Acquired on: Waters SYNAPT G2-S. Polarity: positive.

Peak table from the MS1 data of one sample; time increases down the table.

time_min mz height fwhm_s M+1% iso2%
10.26 148.014 3.0e2 1 - -
10.27 279.093 4.7e2 5 - -
10.27 255.169 2.8e2 3 - -
10.27 213.160 3.0e2 1 - -
10.28 449.236 3.1e2 2 - -
10.29 418.239 2.5e2 1 - -
10.31 432.257 4.1e2 1 - -
10.33 268.162 3.9e2 1 - -
10.36 408.216 3.3e2 4 - -
10.39 355.130 3.7e2 7 - -
10.39 165.022 3.1e2 4 - -
10.39 493.257 2.7e2 6 - -
10.41 189.058 4.0e2 2 - -
10.41 349.178 2.4e2 2 - -
10.43 448.253 3.1e2 2 - -
10.43 189.059 4.8e2 2 - -
10.43 268.164 3.7e2 1 - -
10.44 262.161 3.4e2 2 - -
10.44 255.172 2.7e2 1 - -
10.44 489.276 2.5e2 3 - -
10.44 213.161 2.4e2 4 - -
10.44 165.024 2.4e2 1 - -
10.45 449.234 4.8e2 2 - -
10.45 463.247 4.5e2 3 - -
10.45 148.013 3.2e2 3 - -
10.46 448.248 3.4e2 2 - -
10.46 535.315 3.0e2 4 - -
10.47 268.160 4.3e2 1 45 -
10.48 493.257 3.0e2 2 - -
10.48 408.220 4.8e2 7 - -
10.49 254.164 3.5e2 1 - -
10.49 433.253 3.0e2 1 28 -
10.50 200.129 2.8e2 2 - -
10.50 448.249 3.6e2 3 - -
10.50 463.242 3.6e2 2 - -
10.51 148.014 2.6e2 2 - -
10.55 279.094 3.5e2 3 - -
10.55 479.241 2.5e2 3 41 -
10.56 434.233 4.2e2 2 - -
10.56 213.162 2.6e2 3 - -
